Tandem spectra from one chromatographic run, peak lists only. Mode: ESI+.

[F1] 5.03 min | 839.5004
296.159:5 309.190:7 372.227:6 395.227:5 472.287:7 518.295:73 519.297:35 573.334:18 574.342:9 601.331:20 602.333:12 627.384:8 628.388:6 632.374:33 633.376:19 645.394:16 646.400:10 712.437:11 713.440:12 811.504:30 812.509:35 839.500:100

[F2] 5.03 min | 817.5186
58.066:1 84.081:3 100.040:2 100.112:100 101.071:1 101.116:3 128.107:4 129.066:3 156.102:2 157.134:1 225.123:2 256.165:12 308.197:11 309.199:2 335.206:1 336.191:7 337.195:1 383.266:1 407.265:12 408.270:2 435.257:4 436.257:2

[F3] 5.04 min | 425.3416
81.070:39 85.065:38 93.070:32 95.086:100 105.070:29 107.086:71 109.101:72 119.086:45 121.101:77 123.117:32 133.101:48 135.117:53 147.117:47 149.133:50 159.117:33 161.132:40 163.148:31 175.148:71 177.164:30 189.164:50 201.164:31 203.179:41

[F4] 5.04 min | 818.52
58.066:1 84.081:3 100.040:2 100.112:100 101.116:8 128.107:4 129.066:2 156.102:3 157.134:1 225.123:2 256.165:11 257.168:2 308.197:11 309.199:3 335.206:2 336.191:6 337.194:2 383.267:2 407.266:10 408.269:3 435.257:3 436.258:2

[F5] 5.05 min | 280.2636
55.055:33 56.050:19 57.071:32 64.002:37 67.055:47 69.070:49 71.086:15 79.055:23 81.070:81 83.086:44 91.054:15 93.070:35 95.086:70 97.101:23 100.076:15 107.086:15 109.101:29 119.086:18 121.101:20 250.252:22 262.253:18 280.263:100

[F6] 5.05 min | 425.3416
81.070:32 93.070:34 95.086:100 105.070:36 107.086:87 109.102:73 119.086:55 121.101:87 133.101:56 135.117:59 147.117:51 149.133:42 161.133:48 163.112:22 163.148:30 173.133:22 175.148:82 177.164:24 187.148:25 189.164:54 191.143:30 203.179:40

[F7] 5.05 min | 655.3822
185.042:78 186.046:4 370.900:1 449.342:2 493.329:100 494.332:19 655.381:91

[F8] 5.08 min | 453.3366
81.070:10 95.086:39 107.086:64 109.101:20 119.086:20 121.101:22 133.101:17 135.081:26 135.117:11 147.117:14 149.133:28 161.132:21 163.148:12 175.148:28 179.107:11 187.148:16 189.163:16 203.143:29 203.179:39 205.159:14 221.154:100 222.156:11

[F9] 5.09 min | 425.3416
64.072:26 81.070:31 93.070:33 95.086:100 105.070:32 107.086:85 109.101:74 119.086:51 121.101:82 133.101:46 135.117:54 147.117:47 149.133:41 159.117:26 161.132:46 163.148:23 175.148:80 177.164:26 187.148:26 189.164:55 191.143:26 203.179:46

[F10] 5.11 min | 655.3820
185.042:74 186.046:2 485.740:2 493.328:100 494.334:19 511.279:2 597.408:2 655.380:98

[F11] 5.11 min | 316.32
57.071:23 60.045:8 67.055:1 69.070:1 70.066:10 71.086:17 74.061:15 81.070:3 85.102:12 88.076:31 93.070:1 95.086:3 102.092:1 105.070:1 106.087:74 109.101:1 135.117:1 280.264:1 298.310:2 302.077:1 316.321:100

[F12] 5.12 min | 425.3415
81.070:36 93.070:36 95.086:100 105.070:30 107.086:77 109.101:61 119.086:49 121.101:68 123.117:20 133.101:39 135.117:48 147.117:38 149.132:37 151.075:41 159.117:23 161.132:31 163.148:24 175.148:63 177.164:24 187.148:21 189.164:44 203.180:38

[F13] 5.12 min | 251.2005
55.055:8 57.071:9 67.055:88 69.070:13 79.055:12 81.070:100 83.086:10 85.065:9 93.070:30 95.086:63 107.086:28 109.101:35 121.101:36 123.117:20 131.086:9 135.117:28 137.132:9 145.101:11 149.096:13 149.132:11 163.112:14 204.927:11

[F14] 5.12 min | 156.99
53.940:1 60.987:1 63.003:1 72.938:2 74.938:31 75.936:1 78.998:13 92.948:10 97.008:23 102.092:2 106.992:71 110.072:2 113.964:2 115.964:100 116.961:1 116.973:2 125.003:76 126.956:1 130.008:1 133.975:17 148.018:1 156.991:1

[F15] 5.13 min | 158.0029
55.935:11 74.938:12 76.933:6 78.997:18 90.948:3 92.948:3 94.944:2 97.008:30 102.092:5 106.992:95 107.951:2 115.964:31 117.960:22 125.003:100 128.951:15 133.975:6 135.945:7 135.970:4 146.961:4 148.018:2 153.956:2 158.003:2

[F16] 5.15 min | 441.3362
69.070:14 81.070:56 83.086:15 95.086:100 107.086:29 109.101:57 119.086:18 121.101:33 123.117:38 133.101:18 135.117:23 137.132:68 145.101:16 147.117:18 149.132:25 161.132:14 163.148:15 173.132:14 187.148:18 189.163:18 191.179:16 203.180:14

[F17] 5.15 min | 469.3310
81.070:26 95.086:59 107.086:44 109.102:32 119.086:48 121.101:49 123.117:24 133.101:44 135.117:34 145.101:23 147.117:33 159.117:22 161.132:37 173.132:27 175.148:33 187.148:37 189.164:47 203.143:51 203.179:41 205.159:36 245.153:100 246.156:34

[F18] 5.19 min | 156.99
53.940:1 63.003:1 72.938:1 74.938:30 78.998:12 92.949:9 97.008:21 102.092:2 106.992:67 110.071:2 113.964:1 115.964:100 116.961:1 116.972:1 125.003:69 126.955:1 130.008:2 133.975:16 142.078:1 148.018:1 156.991:1

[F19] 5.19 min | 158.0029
55.935:11 63.003:2 74.938:13 76.934:8 78.998:18 90.948:3 92.949:3 94.944:2 97.008:31 102.092:5 106.992:100 107.951:2 115.964:33 117.960:25 125.003:97 128.951:14 130.008:2 133.975:5 135.945:7 135.970:4 146.961:4 153.956:2

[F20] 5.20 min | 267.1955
55.055:5 57.071:4 67.055:16 69.071:9 71.086:100 81.034:4 81.070:16 83.086:12 91.055:8 93.070:9 95.086:11 99.081:41 107.086:9 109.102:10 119.086:4 133.101:15 135.081:13 137.096:4 149.096:8 151.112:30 167.107:7 220.885:7

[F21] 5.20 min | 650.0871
369.026:1 370.023:2 371.022:11 388.033:1 389.033:2 607.069:13 608.073:3 634.065:1 635.064:19 636.068:4 650.088:100

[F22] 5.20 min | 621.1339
578.115:4 579.118:1 606.111:15 607.113:3 621.134:100

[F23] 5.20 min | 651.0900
163.039:1 353.009:3 370.026:3 371.022:52 372.024:6 388.036:2 389.032:8 390.035:1 394.036:1 607.069:18 608.072:11 609.073:1 635.064:25 636.068:20 637.071:3 651.091:100

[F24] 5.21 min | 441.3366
69.071:18 81.071:62 83.086:16 95.086:100 107.086:33 109.102:55 119.086:17 121.102:32 123.117:46 133.101:18 135.117:29 137.133:79 145.102:17 147.117:23 149.133:23 173.133:19 175.148:16 189.164:20 215.143:22 349.146:17 377.016:17 395.028:16

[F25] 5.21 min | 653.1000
355.010:11 355.217:2 357.998:2 371.022:11 372.025:11 373.022:99 374.025:10 387.000:3 390.037:2 391.033:100 392.036:10 396.039:2 609.077:2 637.074:5 653.097:14

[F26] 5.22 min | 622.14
578.115:11 579.119:5 606.111:27 607.114:16 608.121:2 622.137:100

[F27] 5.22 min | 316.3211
57.071:15 70.066:9 71.086:11 85.102:7 88.076:31 106.087:72 107.090:2 298.309:3 316.321:100

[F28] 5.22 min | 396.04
95.086:1 98.097:35 99.100:3 182.154:5 235.131:3 311.117:17 312.121:3 355.010:10 357.998:8 371.022:2 372.025:11 373.022:100 374.025:12 376.009:2 385.993:2 387.001:3 390.035:1 391.033:98 392.035:12 396.041:3

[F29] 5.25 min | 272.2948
57.071:49 58.066:4 62.061:78 65.966:2 65.969:1 71.086:36 81.070:2 83.050:1 85.102:24 93.038:2 95.086:3 99.044:4 104.071:10 109.101:4 119.085:1 133.101:2 145.101:1 157.101:2 215.143:2 254.286:2 255.115:2 272.295:100

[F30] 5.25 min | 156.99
72.938:2 74.938:31 78.998:12 92.949:9 97.008:20 102.092:2 106.992:60 110.072:2 115.964:100 116.961:1 116.973:2 125.003:65 126.956:1 130.008:1 133.975:18 142.078:1 148.019:1 156.991:1

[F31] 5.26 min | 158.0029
55.935:10 74.938:15 76.934:8 78.998:18 88.969:2 90.948:2 92.949:5 94.944:3 97.008:31 102.092:5 106.992:95 107.951:2 115.964:39 116.961:2 117.960:28 125.003:100 128.951:14 130.008:2 133.975:6 135.945:7 135.970:5 146.961:4

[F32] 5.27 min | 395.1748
57.070:1 81.070:1 85.065:1 96.081:2 98.097:100 99.100:3 107.086:1 109.101:1 159.117:1 182.154:17 207.099:2 214.027:1 294.089:3 311.117:54 312.120:6 355.012:1 372.024:6 373.021:18 391.032:18 395.173:3

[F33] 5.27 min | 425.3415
64.072:73 69.070:32 81.070:55 95.086:100 105.070:30 107.086:81 109.101:92 119.086:44 121.101:93 123.117:41 133.101:50 135.117:56 145.101:37 147.117:48 149.133:43 159.117:33 161.132:49 163.147:33 171.116:33 173.133:43 175.148:38 187.148:34

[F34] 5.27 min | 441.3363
81.070:82 85.065:44 93.070:32 95.086:66 107.086:46 109.101:62 119.086:36 121.101:100 123.117:31 133.101:59 135.117:45 145.101:50 147.116:50 149.132:38 159.117:83 161.132:55 173.133:44 175.148:59 187.149:42 189.164:40 201.164:31 311.236:34

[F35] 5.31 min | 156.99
64.074:1 72.938:1 74.938:29 78.997:11 92.948:9 97.008:17 102.092:2 106.992:56 110.072:2 113.964:1 114.966:1 115.964:100 116.961:1 116.973:1 125.003:58 130.008:1 133.975:17 148.018:1 156.991:1

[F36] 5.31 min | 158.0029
55.935:10 64.035:2 74.938:15 76.934:8 78.998:17 90.948:2 92.948:4 94.944:3 97.008:30 102.092:5 106.992:92 115.964:39 117.960:25 125.003:100 128.951:13 130.008:2 133.975:7 135.945:7 135.970:5 146.961:4 148.018:2 158.003:2

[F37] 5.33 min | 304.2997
58.066:37 63.968:9 69.070:2 91.055:100 92.058:4 212.237:57 213.241:6 304.300:68

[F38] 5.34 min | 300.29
57.071:16 58.066:38 64.041:9 69.070:2 71.086:11 81.070:3 85.102:8 95.086:4 104.071:65 107.086:3 119.086:3 123.117:1 133.101:3 135.117:3 155.085:2 159.117:3 167.034:2 211.148:3 253.195:3 254.199:4 285.071:9 300.289:100

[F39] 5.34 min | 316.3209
57.071:2 70.066:3 71.086:2 85.102:1 88.076:10 102.092:3 106.086:10 271.205:1 272.294:1 298.310:11 299.313:1 316.321:100

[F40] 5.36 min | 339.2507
62.914:3 81.070:12 85.939:3 95.086:6 97.102:4 109.101:3 121.101:5 127.942:3 151.897:4 203.857:3 256.266:4 339.251:100

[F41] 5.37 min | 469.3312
81.070:28 95.086:57 107.086:57 109.101:58 119.086:63 121.101:52 123.117:40 133.101:52 135.117:47 147.117:39 159.117:37 161.132:63 163.148:33 173.132:36 175.148:42 177.127:44 187.148:45 189.164:37 191.143:49 201.163:30 203.143:100 249.149:46

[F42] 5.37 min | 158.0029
55.935:10 74.938:17 76.934:10 78.998:17 90.948:2 92.948:5 94.944:3 97.008:29 102.092:5 106.992:94 115.964:47 116.961:2 117.960:31 125.003:100 128.951:13 130.008:2 133.975:8 135.945:6 135.970:5 146.961:4 148.018:2 158.003:2

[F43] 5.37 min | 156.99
63.980:2 74.938:29 78.998:10 92.949:9 97.008:16 102.092:2 106.992:53 110.072:2 115.964:100 116.962:1 116.972:1 125.003:57 130.008:1 133.975:15 148.019:1 156.990:1

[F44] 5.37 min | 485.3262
63.903:33 95.086:32 107.086:27 119.085:31 121.101:38 147.117:28 149.096:25 159.117:29 173.132:36 175.148:66 187.148:40 189.128:28 189.164:100 203.143:29 213.128:25 217.159:66 231.138:39 249.148:53 421.311:62 439.320:93 467.315:47 485.325:79

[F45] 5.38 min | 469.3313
95.086:64 107.086:46 109.101:46 119.086:71 121.101:55 133.101:60 145.101:38 147.117:54 159.117:44 161.132:79 173.132:45 175.148:49 177.128:43 187.148:49 189.163:37 191.143:53 201.164:42 203.143:100 203.179:38 249.148:51 405.314:45 469.336:37

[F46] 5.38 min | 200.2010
55.055:1 57.071:11 63.937:1 63.940:1 69.070:2 71.050:1 71.086:4 74.061:5 74.097:1 81.070:1 83.086:2 88.076:25 95.086:1 97.101:1 100.076:1 102.092:15 116.107:5 128.951:1 130.123:1 145.101:1 159.117:1 200.201:100

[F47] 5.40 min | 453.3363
81.070:54 93.070:39 95.086:100 107.086:81 109.101:72 119.086:75 121.101:83 123.117:47 133.101:61 135.117:65 145.101:53 147.117:54 159.116:49 161.132:43 173.133:49 175.148:67 177.164:40 187.148:81 189.164:88 199.148:41 201.163:82 407.331:47

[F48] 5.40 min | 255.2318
55.055:18 57.071:36 64.036:33 64.039:8 69.071:47 71.086:28 72.081:15 81.070:28 83.086:45 91.055:24 93.070:11 95.086:29 97.065:15 97.102:34 105.034:100 107.086:20 109.101:15 117.070:36 121.101:16 123.117:16 135.117:18 149.132:12

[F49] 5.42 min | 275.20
55.055:19 67.055:27 69.070:25 79.055:18 81.070:39 83.086:19 91.055:42 93.070:29 95.086:28 105.070:87 107.086:30 109.101:13 119.086:65 121.101:19 131.085:27 133.101:100 145.101:35 147.117:88 159.117:26 161.133:23 257.190:16 275.200:99

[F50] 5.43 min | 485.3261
95.086:65 105.070:38 107.086:45 109.101:39 119.086:46 121.101:55 133.101:42 147.117:39 159.117:51 173.132:40 175.148:67 187.148:42 189.164:100 203.143:51 217.158:49 231.137:55 249.148:82 421.311:62 439.321:71 449.304:39 467.315:80 485.325:89

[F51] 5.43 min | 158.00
55.935:9 74.938:17 76.933:10 78.997:19 92.948:6 94.944:4 97.008:31 102.092:6 106.992:100 115.964:46 116.961:3 117.960:32 125.003:99 128.951:12 130.008:2 133.975:8 135.945:6 135.970:6 146.961:4 148.018:2 153.956:2 158.003:2

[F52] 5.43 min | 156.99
72.938:1 74.938:30 78.997:10 92.948:9 97.008:17 102.092:2 106.992:51 110.071:2 114.967:1 115.964:100 116.961:1 116.972:1 125.003:53 130.008:1 133.975:16 142.078:1

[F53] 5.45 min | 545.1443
414.073:9 415.079:8 427.081:29 428.086:10 429.100:23 430.108:6 441.099:16 442.102:6 444.083:13 445.091:33 453.096:8 455.076:8 456.083:22 459.107:100 460.111:26 470.099:24 471.107:44 472.079:6 487.102:61 488.106:12 502.125:8 545.145:10

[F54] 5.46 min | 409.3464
81.070:59 93.070:27 95.086:100 107.086:53 109.101:51 119.086:30 121.101:54 133.101:30 135.117:41 137.132:27 139.112:44 147.117:31 149.132:36 159.117:21 161.132:25 173.132:26 175.148:25 177.164:33 187.148:37 189.164:33 201.164:23 215.179:35

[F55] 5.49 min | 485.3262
95.086:59 107.086:34 109.101:47 119.086:38 121.101:45 133.101:49 159.117:40 173.132:35 175.148:48 187.149:33 189.127:34 189.163:39 203.143:34 231.138:41 369.242:42 383.258:39 421.311:57 425.304:31 439.323:54 449.305:44 467.317:100 485.325:90

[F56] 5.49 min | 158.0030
55.935:9 74.938:17 76.934:10 78.998:18 90.948:2 92.949:5 94.944:4 97.008:31 102.092:5 106.992:95 115.964:45 116.961:2 117.960:32 125.003:100 128.951:12 130.008:2 133.975:7 135.945:6 135.970:5 146.961:4 148.018:2 158.003:2

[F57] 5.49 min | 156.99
74.938:30 78.997:9 92.948:9 97.008:16 102.092:2 106.992:49 110.072:1 115.964:100 116.961:1 116.973:2 125.003:52 130.008:2 133.975:17 142.077:1 148.018:1 156.990:1

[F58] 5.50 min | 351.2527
55.055:19 57.034:19 67.055:37 69.070:19 71.086:100 79.055:29 81.070:42 83.086:15 91.055:26 93.070:44 95.086:35 99.081:57 105.070:26 107.086:29 109.101:22 121.101:19 133.101:22 135.117:22 147.117:17 151.112:34 161.132:24 179.143:20

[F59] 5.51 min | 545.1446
64.042:14 414.074:8 415.079:10 427.080:30 428.087:12 429.100:24 441.099:17 442.100:5 444.083:13 445.091:38 453.099:7 455.076:10 456.083:19 459.107:100 460.111:22 470.099:21 471.108:38 472.080:6 487.102:56 488.106:10 502.126:7 545.146:8

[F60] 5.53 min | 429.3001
64.016:24 95.086:29 107.086:39 109.101:28 119.086:32 121.101:41 133.101:68 135.080:100 135.117:37 145.101:23 147.117:43 149.096:31 159.117:30 161.096:42 161.132:23 173.132:31 175.112:45 195.138:21 203.143:62 215.143:28 217.159:27 229.158:29

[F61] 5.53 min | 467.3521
81.070:71 93.070:50 95.086:96 105.070:33 107.086:79 109.102:78 119.086:71 121.101:100 133.101:65 135.117:73 145.101:60 147.117:81 149.132:59 159.117:48 161.132:84 171.117:43 173.132:58 175.148:48 185.133:39 187.148:49 201.163:36 213.164:31

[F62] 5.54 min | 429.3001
93.070:24 95.086:39 107.086:48 109.101:30 119.086:32 121.101:42 133.101:69 135.080:100 135.117:31 145.101:27 147.117:55 149.096:29 159.117:37 161.096:37 161.132:25 173.132:22 175.111:58 177.127:23 203.143:60 215.143:31 217.158:23 229.159:25

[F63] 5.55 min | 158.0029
55.935:9 74.938:20 76.933:10 78.997:16 92.948:6 94.944:4 97.008:31 102.092:7 106.992:94 115.964:52 116.961:3 117.960:36 125.003:100 128.951:11 130.008:2 133.975:9 135.945:6 135.970:7 146.961:4 148.018:2 153.956:2 158.003:2

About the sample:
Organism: Euphorbiaceae
Mass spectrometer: Q-Exactive Plus
Study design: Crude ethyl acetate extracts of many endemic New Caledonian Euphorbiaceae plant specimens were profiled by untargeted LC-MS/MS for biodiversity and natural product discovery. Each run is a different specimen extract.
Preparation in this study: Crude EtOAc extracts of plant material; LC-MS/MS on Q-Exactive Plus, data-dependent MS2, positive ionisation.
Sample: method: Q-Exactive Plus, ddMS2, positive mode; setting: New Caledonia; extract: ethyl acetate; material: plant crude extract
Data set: New Caledonian Euphorbiaceae part2
Repository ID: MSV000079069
